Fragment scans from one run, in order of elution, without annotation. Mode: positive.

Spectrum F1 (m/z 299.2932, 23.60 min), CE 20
m/z;Height
43.0536;46
46.0397;73
57.0688;100
90.0102;11
100.9310;52
179.8307;11
196.9722;60
232.1946;11
234.9664;48
241.0264;35
257.8840;11
299.2967;56

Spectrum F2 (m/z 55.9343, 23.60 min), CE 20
m/z;Height
55.9336;100

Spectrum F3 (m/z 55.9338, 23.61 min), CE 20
m/z;Height
46.1188;8
55.9341;100

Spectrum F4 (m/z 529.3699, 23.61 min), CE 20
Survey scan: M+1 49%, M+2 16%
m/z;Height
85.1005;100
209.1171;50
264.3080;19
291.2296;85
302.8148;67
387.3217;19
392.7102;19
403.2500;52
430.8418;19
459.3046;19

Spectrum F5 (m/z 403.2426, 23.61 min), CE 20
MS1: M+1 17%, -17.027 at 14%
m/z;Height
62.0419;100
62.8892;18
101.8901;18
113.1277;18
220.1339;18
271.8698;18
294.8041;25
403.2452;78

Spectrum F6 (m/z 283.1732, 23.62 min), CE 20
m/z;Height
40.5161;5
43.0543;40
45.0330;84
55.0544;26
56.0592;18
57.0699;100
69.0695;17
71.0847;36
73.0316;28
107.0841;23
206.9743;39

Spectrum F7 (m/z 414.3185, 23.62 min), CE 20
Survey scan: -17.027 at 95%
m/z;Height
45.0333;48
53.0403;29
119.0844;16
121.0630;100
141.8154;8
165.0885;32
190.9944;35
209.1144;31
345.0795;15
355.0263;38

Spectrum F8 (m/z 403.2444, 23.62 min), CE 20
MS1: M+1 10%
m/z;Height
208.8529;68
260.9905;63
297.8705;100
332.9029;26

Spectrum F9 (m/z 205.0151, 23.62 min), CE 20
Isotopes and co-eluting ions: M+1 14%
m/z;Height
78.8723;25
148.9499;100
197.8875;81

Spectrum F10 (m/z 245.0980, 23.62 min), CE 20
m/z;Height
43.0535;42
53.0082;15
57.0687;88
84.0523;15
155.9948;63
167.9410;34
188.6840;15
198.0264;15
226.0118;15
245.0962;100

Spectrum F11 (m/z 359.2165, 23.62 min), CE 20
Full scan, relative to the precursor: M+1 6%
m/z;Height
45.0333;23
51.9404;49
55.9805;6
61.0383;34
63.0913;6
93.0657;8
256.8955;6
261.9141;9
313.2723;24
359.2163;100

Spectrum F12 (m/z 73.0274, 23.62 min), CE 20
m/z;Height
45.0334;100

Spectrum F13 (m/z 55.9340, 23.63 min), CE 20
m/z;Height
55.9264;13
55.9333;100
55.9424;28

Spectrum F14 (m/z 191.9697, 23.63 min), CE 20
m/z;Height
43.0544;47
55.9334;100
71.7036;12

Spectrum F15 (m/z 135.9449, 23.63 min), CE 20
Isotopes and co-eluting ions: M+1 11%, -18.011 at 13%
m/z;Height
105.1426;100

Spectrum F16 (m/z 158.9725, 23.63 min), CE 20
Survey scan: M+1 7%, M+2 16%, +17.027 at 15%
m/z;Height
43.1869;5
55.9323;21
56.9412;100
56.9645;26
59.6611;5

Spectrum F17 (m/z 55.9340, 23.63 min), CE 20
m/z;Height
45.3959;26
55.9349;100

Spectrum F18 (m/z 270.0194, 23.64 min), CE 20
m/z;Height
43.0543;30
43.5126;48
43.6012;39
58.1304;64
72.9373;100
106.3418;20
109.8222;20
151.2471;20

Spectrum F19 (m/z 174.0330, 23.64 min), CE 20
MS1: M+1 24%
m/z;Height
129.6935;100

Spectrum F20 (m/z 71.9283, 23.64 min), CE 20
m/z;Height
46.1978;100
48.4269;100
69.0221;100

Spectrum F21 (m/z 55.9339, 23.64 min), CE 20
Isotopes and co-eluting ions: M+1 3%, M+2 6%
m/z;Height
55.9346;100

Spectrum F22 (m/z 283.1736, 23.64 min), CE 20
m/z;Height
45.0330;100
51.0253;15
55.0543;75
57.0401;19
57.0721;17
67.0515;20
81.2985;4
89.0588;20
90.2878;4
165.1230;16
226.9294;18
235.4126;4
238.2765;4
239.2917;4

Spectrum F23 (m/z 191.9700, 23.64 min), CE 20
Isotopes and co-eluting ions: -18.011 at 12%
m/z;Height
63.4576;15
89.9386;100
128.6984;15
131.0017;92

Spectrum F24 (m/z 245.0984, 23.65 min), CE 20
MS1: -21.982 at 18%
m/z;Height
41.0381;100
43.0539;90
213.8780;18

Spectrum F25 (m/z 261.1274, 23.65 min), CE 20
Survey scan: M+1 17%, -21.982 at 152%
m/z;Height
55.0530;97
71.9515;55
84.9381;67
105.9709;100
179.1046;64
261.1303;57

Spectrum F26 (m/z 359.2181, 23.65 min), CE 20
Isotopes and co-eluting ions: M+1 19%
m/z;Height
41.2992;22
81.0733;22
93.7615;22
152.7430;22
203.9797;100
298.9352;22

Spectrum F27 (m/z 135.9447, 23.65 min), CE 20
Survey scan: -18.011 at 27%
m/z;Height
41.2911;100
119.3049;100

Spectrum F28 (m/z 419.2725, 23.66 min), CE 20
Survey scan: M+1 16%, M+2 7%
m/z;Height
43.0540;56
80.9476;100
98.9949;14
135.8874;92
205.8887;40
311.2894;62
342.9390;75

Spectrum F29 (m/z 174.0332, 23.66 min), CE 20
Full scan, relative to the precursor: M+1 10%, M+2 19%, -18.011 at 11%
m/z;Height
53.0130;100
129.0688;33
143.1361;21
150.1570;21

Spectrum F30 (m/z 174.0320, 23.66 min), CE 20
m/z;Height
51.6665;21
60.6265;21
72.9372;100

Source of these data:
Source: Homo sapiens
Instrument: Bruker TIMS tof MS
Run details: material: urine; extract: FASP residue (concentrate); chromatography: Reversed phase; Bruker Intensity Solo 1.8 C18-2 (2.1 × 100 mm 1.8 μm 90 Å)
Dataset: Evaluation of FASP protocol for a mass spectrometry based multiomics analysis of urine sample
